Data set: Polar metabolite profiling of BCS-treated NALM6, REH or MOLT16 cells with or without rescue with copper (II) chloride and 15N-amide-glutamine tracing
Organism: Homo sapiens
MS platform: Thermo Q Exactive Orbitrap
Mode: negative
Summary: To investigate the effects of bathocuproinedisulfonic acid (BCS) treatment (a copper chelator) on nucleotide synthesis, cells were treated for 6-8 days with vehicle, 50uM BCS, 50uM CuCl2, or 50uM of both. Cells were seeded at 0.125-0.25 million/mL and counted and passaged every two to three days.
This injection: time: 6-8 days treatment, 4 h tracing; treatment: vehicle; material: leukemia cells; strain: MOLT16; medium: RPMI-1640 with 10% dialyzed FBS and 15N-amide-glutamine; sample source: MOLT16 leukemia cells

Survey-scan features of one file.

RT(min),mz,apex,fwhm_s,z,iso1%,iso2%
11.53,88.004,4.1e5,102,-,-,-
11.53,72.993,3.9e5,18,-,-,-
11.53,98.025,2.7e5,137,-,-,-
11.53,144.032,2.3e5,36,-,-,-
11.53,303.017,1.4e5,9,-,-,-
11.56,405.032,3.8e5,18,-,-,-
11.56,239.004,3.5e5,21,-,-,-
11.56,277.057,2.7e5,16,-,-,-
11.56,213.021,1.8e5,25,-,-,-
11.56,114.021,1.5e5,99,-,-,-
11.56,135.042,1.4e5,6,-,-,-
11.58,365.018,2.1e5,12,-,-,-
11.58,128.001,2.8e6,12,-,-,-
11.58,334.011,1.5e6,12,-,-,-
11.58,421.043,1.2e6,22,-,-,-
11.58,87.009,9.8e5,7,-,-,-
11.58,149.011,7.5e5,13,-,-,-
11.58,99.009,6.5e5,7,-,-,-
11.58,263.022,4.1e5,12,-,-,-
11.58,135.074,3.3e5,7,-,-,-
11.58,235.047,3.3e5,12,-,-,-
11.58,488.051,2.4e5,16,-,-,-
11.58,319.012,1.7e5,12,-,-,-
11.58,368.977,1.5e5,12,-,-,-
11.58,297.047,1.4e5,18,-,-,-
11.60,246.991,2.1e5,7,-,-,-
11.61,404.028,2.6e6,19,-,-,-
11.61,403.032,6.5e5,19,-,-,-
11.61,334.023,3.9e5,13,1,17,-
11.61,316.012,2.2e5,9,-,-,-
11.61,350.054,1.6e5,18,-,-,-
11.61,295.031,1.5e5,7,-,-,-
11.63,403.045,1.4e5,15,-,-,-
11.63,112.990,2.7e5,19,-,-,-
11.63,333.047,1.5e5,21,-,-,-
11.63,154.949,1.4e5,7,-,-,-
11.63,245.031,1.4e5,19,-,-,-
11.63,332.044,1.4e5,15,-,-,-
11.63,334.048,1.4e5,13,-,-,-
11.65,293.050,2.2e5,25,-,-,-
11.65,265.057,1.7e5,13,-,-,-
11.66,359.074,4.0e5,16,-,-,-
11.66,129.004,1.5e5,30,-,-,-
11.68,450.090,2.0e5,16,-,-,-
11.68,88.988,2.0e6,46,-,-,-
11.68,87.009,1.4e6,6,-,-,-
11.68,335.043,4.5e5,18,1,16,-
11.68,126.021,2.7e5,28,-,-,-
11.68,158.011,2.2e5,52,-,-,-
11.71,100.989,8.7e5,4,-,-,-
11.71,337.023,6.1e5,9,1,11,-
11.71,237.026,4.4e5,27,-,-,-
11.71,365.036,3.5e5,21,-,-,-
11.71,134.049,2.6e5,24,-,-,-
11.71,363.088,1.9e5,13,-,-,-
11.71,179.021,1.6e5,15,-,-,-
11.71,336.026,1.5e5,9,-,-,-
11.71,744.086,1.5e5,12,-,-,-
11.71,461.017,1.4e5,10,-,-,-
11.73,424.043,2.7e6,12,-,-,-
11.73,440.999,1.9e5,9,-,-,-
11.73,439.035,9.5e5,12,1,15,-
11.73,312.008,8.1e5,32,-,-,-
11.73,99.009,6.6e5,9,-,-,-
11.73,165.034,4.2e5,4,-,-,-
11.73,348.058,3.8e5,16,-,-,-
11.73,367.050,3.5e5,12,1,15,-
11.73,135.027,3.5e5,7,-,-,-
11.73,405.048,3.1e5,18,-,-,-
11.73,209.041,2.1e5,6,-,-,-
11.73,353.054,1.9e5,11,-,-,-
11.73,343.031,1.5e5,18,-,-,-
11.75,406.044,9.3e5,18,-,-,-
11.76,313.005,2.8e6,35,-,-,-
11.76,424.055,2.0e6,18,-,-,-
11.76,417.053,6.7e5,10,1,20,-
11.76,426.070,3.1e5,30,-,-,-
11.76,671.056,2.5e5,9,1,11,-
11.76,140.982,2.1e5,10,-,-,-
11.76,737.997,1.9e5,13,-,-,-
11.76,177.030,1.7e5,100,-,-,-
11.78,362.085,1.3e6,14,-,-,-
11.78,423.058,5.3e5,15,-,-,-
11.78,443.014,4.3e5,12,-,-,-
11.78,449.037,1.7e5,13,1,23,-
11.78,87.009,1.8e6,12,-,-,-
11.78,267.036,1.2e6,13,1,10,-
11.78,409.100,9.0e5,20,1,16,9
11.78,419.068,2.6e5,9,-,-,-
11.78,572.123,2.5e5,10,1,25,-
11.78,673.071,2.3e5,10,1,27,-
11.78,397.062,1.8e5,24,-,-,-
11.78,457.025,1.7e5,12,-,-,-
11.78,383.065,1.7e5,9,-,-,-
11.78,170.011,1.7e5,76,-,-,-
11.78,407.047,1.6e5,15,-,-,-
11.78,443.027,1.6e5,12,-,-,-
11.80,425.057,1.7e5,18,-,-,-
11.81,100.989,1.8e6,12,-,-,-
11.81,441.051,1.8e6,11,1,14,4
11.81,279.036,3.2e5,11,-,-,-
11.81,408.048,2.7e5,15,-,-,-
11.81,393.049,2.5e5,18,-,-,-
11.81,71.014,2.2e5,59,-,-,-
11.81,285.026,2.2e5,16,1,22,-
11.81,148.035,2.1e5,18,-,-,-
11.81,611.146,1.9e5,13,-,-,-
11.81,397.044,1.8e5,13,-,-,-
11.83,617.153,8.4e5,12,-,-,-
11.83,305.063,5.0e5,14,1,15,-
11.83,381.079,4.3e5,21,-,-,-
11.83,439.022,2.6e5,9,-,-,-
11.83,314.007,2.2e5,24,-,-,-
11.83,115.078,2.0e5,210,-,-,-
11.83,324.058,1.8e5,18,-,-,-
11.83,193.036,1.7e5,13,-,-,-
11.85,578.960,3.0e5,24,1,31,-
11.85,112.990,2.5e5,9,-,-,-
11.85,209.042,2.5e5,10,-,-,-
11.85,308.073,2.4e5,12,2,32,-
11.85,651.077,2.1e5,7,1,40,21
11.85,247.008,1.4e5,15,-,-,-
11.87,336.058,8.5e5,15,1,10,-
11.87,242.032,6.5e5,13,1,11,-
11.87,340.982,5.2e5,11,1,12,-
11.87,320.995,1.8e5,10,1,14,-
11.88,306.016,2.2e6,12,-,-,-
11.88,304.996,1.7e6,10,-,-,-
11.88,263.022,6.5e5,9,1,7,-
11.88,418.960,4.7e5,10,1,20,-
11.88,338.967,3.2e5,12,-,-,-
11.88,618.156,2.1e5,12,-,-,-
11.88,173.027,2.0e5,15,-,-,-
11.88,269.015,1.9e5,27,-,-,-
11.88,191.038,1.6e5,16,-,-,-
11.88,596.075,1.6e5,14,1,15,-
11.88,245.042,1.4e5,13,-,-,-
11.88,234.031,1.4e5,15,-,-,-
11.88,617.954,1.4e5,15,-,-,-
11.90,304.000,4.3e5,10,-,-,-
11.90,128.970,1.2e6,13,-,-,-
11.90,322.972,6.4e5,12,1,9,-
11.90,235.028,5.6e5,15,-,-,-
11.90,292.068,5.5e5,17,1,11,-
11.90,233.012,4.9e5,10,-,-,-
11.90,365.056,3.9e5,16,1,24,-
11.90,161.028,3.6e5,12,-,-,-
11.90,130.967,2.1e5,13,-,-,-
11.90,531.033,1.7e5,10,1,30,-
11.90,232.047,1.5e5,18,-,-,-
11.90,588.076,1.5e5,15,-,-,-
11.90,232.016,1.4e5,8,-,-,-
11.90,281.016,1.3e5,24,-,-,-
11.92,299.916,2.7e5,10,1,24,-
11.92,306.000,1.5e5,9,-,-,-
11.93,148.956,2.3e6,13,-,-,-
11.93,201.053,9.9e5,18,-,-,-
11.93,290.949,6.8e5,11,-,-,-
11.93,132.997,5.7e5,12,-,-,-
11.93,321.008,5.5e5,18,-,-,-
11.93,110.972,5.1e5,18,-,-,-
11.93,202.943,3.7e5,15,-,-,-
11.93,200.954,3.7e5,12,-,-,-
11.93,245.012,3.6e5,9,-,-,-
11.93,410.991,3.3e5,9,1,27,7
11.93,221.939,2.8e5,12,-,-,-
11.93,289.001,2.4e5,13,-,-,-
11.93,300.914,2.4e5,9,-,-,-
11.93,154.949,2.4e5,13,-,-,-
11.93,319.985,2.2e5,13,-,-,-
11.93,226.933,1.7e5,12,-,-,-
11.93,262.026,1.6e5,9,-,-,-
11.93,122.026,1.4e5,194,-,-,-
11.93,160.031,1.4e5,9,-,-,-
11.93,259.008,1.4e5,15,-,-,-
11.95,273.007,3.2e5,12,-,-,-
11.95,323.007,1.7e5,10,-,-,-
11.95,364.053,2.9e6,16,-,-,-
11.95,296.026,8.9e5,23,-,-,-
11.95,204.981,3.5e5,12,-,-,-
11.95,129.970,1.9e5,10,-,-,-
11.95,322.023,1.8e5,12,-,-,-
11.95,170.047,1.3e5,22,-,-,-
11.98,335.063,1.1e6,71,-,-,-
11.98,278.016,7.7e5,24,-,-,-
11.98,75.009,5.3e5,106,-,-,-
11.98,304.012,3.2e5,13,-,-,-
11.98,277.018,2.7e5,18,-,-,-
11.98,270.940,2.5e5,15,-,-,-
11.98,376.895,1.9e5,10,-,-,-
11.98,155.037,1.5e5,18,-,-,-
11.98,166.976,1.4e5,12,-,-,-
12.00,210.973,1.2e6,15,-,-,-
12.00,200.966,4.9e5,16,-,-,-
12.00,88.991,3.6e5,9,-,-,-
12.00,209.977,3.1e5,14,-,-,-
12.00,287.954,2.8e5,16,-,-,-
12.00,215.057,2.3e5,19,-,-,-
12.00,309.047,2.0e5,18,-,-,-
12.00,203.021,1.6e5,17,-,-,-
